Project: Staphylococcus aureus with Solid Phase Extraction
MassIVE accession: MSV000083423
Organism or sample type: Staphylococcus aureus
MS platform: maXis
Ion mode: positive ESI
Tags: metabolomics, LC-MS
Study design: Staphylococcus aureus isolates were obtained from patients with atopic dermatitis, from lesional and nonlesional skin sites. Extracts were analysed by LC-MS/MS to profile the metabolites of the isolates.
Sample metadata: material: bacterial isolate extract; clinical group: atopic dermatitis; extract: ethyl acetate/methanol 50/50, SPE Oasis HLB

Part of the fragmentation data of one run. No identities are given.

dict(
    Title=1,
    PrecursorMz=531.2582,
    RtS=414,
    masses=np.array([531.258, 376.190, 312.296, 320.105, 431.233, 448.353, 279.231, 376.133, 488.300, 263.039, 235.130]),
    heights=np.array([999, 183, 166, 156, 120, 113, 108, 105, 73, 68, 63])
)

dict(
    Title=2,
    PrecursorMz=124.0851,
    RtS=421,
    masses=np.array([124.086, 124.034, 123.048, 123.070]),
    heights=np.array([999, 251, 113, 113])
)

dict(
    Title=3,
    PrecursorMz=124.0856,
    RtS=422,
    masses=np.array([124.086, 113.956]),
    heights=np.array([999, 83])
)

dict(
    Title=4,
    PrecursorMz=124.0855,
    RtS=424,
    masses=np.array([124.087, 123.959, 123.092, 124.026]),
    heights=np.array([999, 87, 81, 39])
)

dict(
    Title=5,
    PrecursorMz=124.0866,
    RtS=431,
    masses=np.array([124.086, 123.090, 124.190]),
    heights=np.array([999, 139, 48])
)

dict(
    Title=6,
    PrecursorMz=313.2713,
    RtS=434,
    masses=np.array([109.094, 111.117, 172.082, 311.257, 295.225, 311.141]),
    heights=np.array([999, 963, 785, 731, 410, 410])
)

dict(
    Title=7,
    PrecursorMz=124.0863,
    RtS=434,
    masses=np.array([124.086, 117.717]),
    heights=np.array([999, 127])
)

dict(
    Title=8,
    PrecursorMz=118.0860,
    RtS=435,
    masses=np.array([118.085, 118.048]),
    heights=np.array([999, 172])
)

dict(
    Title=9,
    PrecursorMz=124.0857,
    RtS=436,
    masses=np.array([124.085, 124.043]),
    heights=np.array([999, 85])
)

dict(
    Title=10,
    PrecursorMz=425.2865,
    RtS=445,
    masses=np.array([425.285, 187.071, 384.852, 382.036]),
    heights=np.array([999, 107, 76, 51])
)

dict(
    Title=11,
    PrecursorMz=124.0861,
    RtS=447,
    masses=np.array([124.087, 97.054]),
    heights=np.array([999, 76])
)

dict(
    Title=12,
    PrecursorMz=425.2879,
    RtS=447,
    masses=np.array([259.142, 367.284, 423.281, 143.023, 407.151, 406.331, 378.324, 274.160]),
    heights=np.array([999, 814, 814, 703, 648, 629, 463, 407])
)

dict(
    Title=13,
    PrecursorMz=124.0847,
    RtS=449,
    masses=np.array([124.086, 105.938, 116.971]),
    heights=np.array([999, 120, 89])
)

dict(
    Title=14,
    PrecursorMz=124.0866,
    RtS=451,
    masses=np.array([124.087, 120.939]),
    heights=np.array([999, 158])
)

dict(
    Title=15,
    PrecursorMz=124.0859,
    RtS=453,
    masses=np.array([124.084, 123.092, 124.039]),
    heights=np.array([999, 192, 51])
)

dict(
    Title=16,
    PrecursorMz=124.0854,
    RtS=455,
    masses=np.array([124.086, 124.034, 123.089, 124.053]),
    heights=np.array([999, 122, 113, 100])
)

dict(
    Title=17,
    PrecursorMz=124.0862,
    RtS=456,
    masses=np.array([124.086, 115.965]),
    heights=np.array([999, 107])
)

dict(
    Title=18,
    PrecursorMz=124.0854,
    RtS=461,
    masses=np.array([124.086, 123.091, 124.043]),
    heights=np.array([999, 71, 44])
)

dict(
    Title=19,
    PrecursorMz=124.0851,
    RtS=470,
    masses=np.array([124.085, 124.037, 123.965, 123.091]),
    heights=np.array([999, 106, 49, 44])
)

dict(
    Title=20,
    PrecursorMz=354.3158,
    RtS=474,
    masses=np.array([331.306, 332.306, 354.314, 87.029, 331.224, 114.084, 352.115, 336.305, 352.182, 352.269, 314.284, 150.097, 127.093, 332.042, 240.209]),
    heights=np.array([999, 476, 239, 231, 158, 141, 135, 121, 118, 115, 113, 107, 76, 62, 51])
)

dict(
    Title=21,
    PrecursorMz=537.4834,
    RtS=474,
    masses=np.array([537.479, 93.072, 239.232, 477.194, 535.363, 491.268, 123.113, 316.283, 336.930, 285.134, 346.096, 493.729]),
    heights=np.array([999, 173, 142, 122, 117, 111, 106, 103, 103, 100, 86, 81])
)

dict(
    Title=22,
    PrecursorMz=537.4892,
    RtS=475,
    masses=np.array([123.113, 95.083, 109.102, 373.182, 497.033, 282.281, 322.094, 499.288, 281.286, 334.848, 527.673, 481.264, 406.308, 309.187]),
    heights=np.array([999, 911, 885, 708, 607, 506, 480, 480, 417, 379, 329, 228, 190, 139])
)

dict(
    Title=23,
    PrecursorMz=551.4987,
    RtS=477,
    masses=np.array([551.498, 123.119, 460.839, 478.410, 125.125, 511.291, 109.099, 97.100, 385.245, 274.794, 98.106, 510.487, 313.295, 185.178, 512.988]),
    heights=np.array([999, 158, 123, 113, 106, 101, 93, 84, 84, 82, 77, 72, 55, 50, 47])
)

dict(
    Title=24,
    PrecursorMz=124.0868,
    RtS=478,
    masses=np.array([124.086, 123.091, 124.041, 124.063, 123.965]),
    heights=np.array([999, 122, 89, 59, 38])
)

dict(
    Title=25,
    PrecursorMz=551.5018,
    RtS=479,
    masses=np.array([551.494, 110.100, 115.963, 107.076, 95.010, 339.935, 96.090, 517.989, 235.238, 467.185, 489.005, 117.956, 187.110, 283.250, 269.138, 478.243, 546.949]),
    heights=np.array([999, 123, 123, 116, 89, 89, 84, 84, 82, 82, 80, 71, 69, 64, 59, 46, 21])
)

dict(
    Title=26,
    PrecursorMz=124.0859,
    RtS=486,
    masses=np.array([124.085, 124.054, 124.113, 123.092]),
    heights=np.array([999, 108, 98, 84])
)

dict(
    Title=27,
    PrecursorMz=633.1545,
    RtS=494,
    masses=np.array([255.092, 631.399, 378.154, 593.011, 374.088, 362.987, 527.374, 374.024, 372.392, 374.730]),
    heights=np.array([999, 999, 895, 770, 646, 624, 604, 562, 291, 250])
)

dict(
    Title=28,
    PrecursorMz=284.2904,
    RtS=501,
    masses=np.array([265.255, 205.033, 225.078, 261.892]),
    heights=np.array([999, 856, 856, 734])
)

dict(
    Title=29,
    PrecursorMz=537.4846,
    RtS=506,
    masses=np.array([537.489, 282.275, 495.297, 281.300, 205.039, 95.092, 141.120, 283.287, 239.225, 235.126, 95.079, 535.290, 296.116, 496.298, 521.517, 111.117, 197.085, 284.815]),
    heights=np.array([999, 644, 462, 216, 158, 156, 145, 145, 116, 112, 107, 105, 103, 100, 89, 87, 87, 87])
)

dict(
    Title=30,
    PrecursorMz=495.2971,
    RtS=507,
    masses=np.array([495.297, 97.093, 243.261, 402.021]),
    heights=np.array([999, 62, 37, 18])
)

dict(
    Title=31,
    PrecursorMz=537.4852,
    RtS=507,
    masses=np.array([537.492, 282.276, 495.301, 496.290, 283.285, 281.296, 357.057, 123.125, 299.311, 299.255, 299.285, 127.141, 137.125, 281.259, 514.286, 494.531, 373.093, 475.320]),
    heights=np.array([999, 666, 361, 191, 103, 102, 84, 79, 68, 64, 61, 60, 56, 51, 47, 45, 41, 37])
)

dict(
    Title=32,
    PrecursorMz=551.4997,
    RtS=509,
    masses=np.array([551.504, 137.130, 111.119, 95.084, 97.099, 165.169, 123.047, 523.937, 290.145, 495.309, 95.066, 285.129, 212.228]),
    heights=np.array([999, 75, 58, 55, 48, 35, 34, 31, 31, 26, 26, 24, 15])
)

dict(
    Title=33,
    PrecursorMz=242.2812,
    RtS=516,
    masses=np.array([242.284, 235.972]),
    heights=np.array([999, 151])
)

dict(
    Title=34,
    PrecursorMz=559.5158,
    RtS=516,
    masses=np.array([559.513, 148.032, 515.321, 342.776, 358.189, 557.584, 557.433, 411.280]),
    heights=np.array([999, 168, 145, 142, 131, 119, 105, 99])
)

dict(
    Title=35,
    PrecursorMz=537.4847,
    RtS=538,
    masses=np.array([537.487, 282.278, 299.304, 85.105, 253.043, 109.103, 299.243, 200.132, 535.239, 187.056, 175.134, 315.816, 271.161, 309.112, 195.108, 519.336, 535.487, 109.094]),
    heights=np.array([999, 233, 189, 111, 90, 85, 85, 79, 69, 68, 65, 64, 61, 60, 57, 56, 56, 53])
)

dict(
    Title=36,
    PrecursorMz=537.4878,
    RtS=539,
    masses=np.array([537.484, 282.273, 283.277, 282.307, 172.861, 284.274, 531.979, 535.272, 281.304, 520.576, 354.806, 225.223, 384.770, 477.280, 281.290, 383.949, 499.255, 464.681]),
    heights=np.array([999, 421, 175, 155, 132, 126, 102, 100, 98, 98, 90, 87, 87, 87, 69, 69, 67, 65])
)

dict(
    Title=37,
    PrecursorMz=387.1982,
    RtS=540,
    masses=np.array([387.199, 385.253, 339.353, 344.203, 305.287, 307.058, 385.216, 317.200]),
    heights=np.array([999, 370, 296, 278, 176, 171, 162, 51])
)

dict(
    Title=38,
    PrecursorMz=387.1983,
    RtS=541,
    masses=np.array([387.196, 385.254, 353.931, 185.154, 385.213, 98.119]),
    heights=np.array([999, 216, 174, 155, 126, 68])
)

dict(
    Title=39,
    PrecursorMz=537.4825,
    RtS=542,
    masses=np.array([537.487, 282.279, 110.100, 294.144, 299.322, 535.448, 111.109, 133.085, 453.334, 283.286, 535.535, 251.035, 302.830, 477.293]),
    heights=np.array([999, 166, 85, 79, 77, 74, 71, 69, 67, 61, 56, 54, 43, 36])
)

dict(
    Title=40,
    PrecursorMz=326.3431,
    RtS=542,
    masses=np.array([326.341, 267.120, 324.172, 280.993, 238.102, 140.137]),
    heights=np.array([999, 150, 101, 90, 67, 64])
)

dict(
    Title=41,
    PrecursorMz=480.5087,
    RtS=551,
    masses=np.array([480.505, 200.012, 128.070, 256.256, 249.021]),
    heights=np.array([999, 58, 50, 50, 29])
)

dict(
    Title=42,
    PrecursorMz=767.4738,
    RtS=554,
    masses=np.array([767.480, 198.974, 593.545, 537.484, 125.127, 101.069, 117.095, 162.901, 407.292, 479.208, 299.242, 327.289, 737.495, 551.319, 124.936, 329.129, 102.075, 552.333]),
    heights=np.array([999, 370, 254, 112, 109, 91, 81, 81, 76, 76, 73, 69, 67, 64, 63, 57, 55, 52])
)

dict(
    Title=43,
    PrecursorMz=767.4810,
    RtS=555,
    masses=np.array([767.490, 198.971, 594.570, 101.067, 216.978, 593.546, 81.030, 432.299, 175.006, 764.530, 103.083, 763.464, 117.098, 537.487, 176.987, 751.008, 98.915, 685.418]),
    heights=np.array([999, 592, 161, 152, 139, 125, 114, 92, 91, 89, 86, 85, 83, 80, 75, 74, 72, 67])
)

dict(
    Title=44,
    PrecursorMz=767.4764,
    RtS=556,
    masses=np.array([767.481, 198.976, 101.066, 199.978, 104.073, 652.417, 102.072, 537.490, 109.062, 216.987, 548.986, 495.259, 551.512, 685.404, 315.215, 497.197, 764.478, 517.208]),
    heights=np.array([999, 291, 264, 231, 119, 119, 111, 104, 102, 102, 98, 84, 84, 82, 78, 78, 76, 72])
)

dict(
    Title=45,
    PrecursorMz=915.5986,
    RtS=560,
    masses=np.array([915.599, 645.343, 673.376, 745.489, 746.502, 405.131, 674.382, 195.001, 647.350, 551.493, 768.483, 646.355, 365.110, 552.495, 190.168, 140.978, 646.273, 198.977]),
    heights=np.array([999, 130, 82, 78, 71, 49, 48, 41, 29, 24, 22, 22, 22, 22, 18, 17, 17, 17])
)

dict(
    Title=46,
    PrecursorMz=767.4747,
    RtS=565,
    masses=np.array([767.482, 198.977, 475.232, 234.171, 593.548, 594.544, 173.056, 327.287, 551.505, 604.408, 157.125, 199.980, 313.267, 423.176, 257.021, 317.235, 577.419, 315.196]),
    heights=np.array([999, 477, 116, 104, 93, 91, 88, 76, 76, 72, 67, 63, 59, 59, 58, 56, 56, 52])
)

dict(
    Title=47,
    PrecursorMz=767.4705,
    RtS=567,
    masses=np.array([767.477, 198.971, 299.260, 95.080, 199.979, 278.183, 234.164, 216.969, 425.195, 215.158, 594.551, 315.232, 101.072, 179.002, 451.218, 475.254, 538.503, 562.376]),
    heights=np.array([999, 127, 115, 83, 81, 80, 77, 76, 76, 73, 69, 68, 67, 67, 65, 65, 62, 62])
)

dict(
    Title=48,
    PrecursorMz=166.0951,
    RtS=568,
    masses=np.array([166.098, 124.086]),
    heights=np.array([999, 125])
)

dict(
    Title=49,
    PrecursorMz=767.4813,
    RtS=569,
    masses=np.array([767.471, 198.976, 299.258, 300.268, 594.572, 593.551, 101.071, 110.098, 475.222, 235.098, 331.240, 451.221, 532.170, 203.127, 317.140, 537.499, 445.274, 242.063]),
    heights=np.array([999, 553, 251, 147, 136, 122, 86, 86, 77, 76, 72, 71, 66, 62, 62, 60, 58, 57])
)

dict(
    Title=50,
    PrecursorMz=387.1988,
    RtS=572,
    masses=np.array([387.201, 385.253, 169.088, 289.986, 341.147, 385.220]),
    heights=np.array([999, 533, 219, 168, 157, 141])
)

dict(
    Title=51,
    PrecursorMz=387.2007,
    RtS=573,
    masses=np.array([387.195, 341.200, 240.213, 385.254, 385.349, 385.465]),
    heights=np.array([999, 147, 97, 85, 83, 46])
)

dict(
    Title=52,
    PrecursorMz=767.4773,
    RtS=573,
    masses=np.array([767.480, 198.976, 235.097, 123.119, 216.984, 117.095, 245.135, 574.380, 593.549, 165.117, 537.487, 595.571, 316.228, 423.189, 215.158, 315.223, 476.232, 422.186]),
    heights=np.array([999, 369, 87, 84, 82, 77, 67, 64, 61, 60, 57, 57, 55, 53, 47, 42, 42, 40])
)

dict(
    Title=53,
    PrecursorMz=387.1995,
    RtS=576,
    masses=np.array([387.201, 385.264, 227.001, 123.042, 195.094, 307.984, 385.216]),
    heights=np.array([999, 321, 253, 180, 152, 148, 112])
)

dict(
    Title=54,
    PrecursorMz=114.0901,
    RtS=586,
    masses=np.array([114.091, 114.067, 114.589]),
    heights=np.array([999, 117, 27])
)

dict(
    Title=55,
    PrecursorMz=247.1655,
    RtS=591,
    masses=np.array([124.085, 247.162, 107.082, 189.113, 160.923, 185.892, 165.108, 125.088]),
    heights=np.array([999, 677, 129, 113, 110, 110, 71, 60])
)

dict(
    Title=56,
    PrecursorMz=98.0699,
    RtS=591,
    masses=np.array([98.071]),
    heights=np.array([999])
)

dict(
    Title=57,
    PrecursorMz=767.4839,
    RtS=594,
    masses=np.array([767.481, 198.971, 216.987, 423.184, 497.224, 199.977, 429.241, 503.281, 315.227, 693.447, 694.457, 176.999, 328.313, 451.220, 749.474, 430.892, 476.241, 475.244]),
    heights=np.array([999, 353, 39, 35, 23, 22, 20, 16, 16, 16, 15, 14, 14, 14, 13, 13, 12, 11])
)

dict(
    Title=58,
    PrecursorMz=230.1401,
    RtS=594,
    masses=np.array([189.117, 184.889, 90.977, 148.086, 190.108, 161.084, 149.071, 201.123, 185.891, 182.884]),
    heights=np.array([999, 768, 626, 549, 549, 538, 483, 461, 450, 263])
)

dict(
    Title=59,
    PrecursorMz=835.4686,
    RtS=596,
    masses=np.array([835.465, 767.493, 198.973, 226.952, 768.495, 769.479, 362.927, 430.920, 566.877, 702.859, 498.891, 216.976, 299.255, 634.882, 401.215, 451.215, 288.917, 249.908]),
    heights=np.array([999, 727, 696, 537, 327, 217, 215, 201, 173, 107, 95, 90, 90, 86, 80, 80, 78, 71])
)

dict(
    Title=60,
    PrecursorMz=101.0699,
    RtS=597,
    masses=np.array([101.070, 98.005, 88.998, 76.930]),
    heights=np.array([999, 319, 193, 99])
)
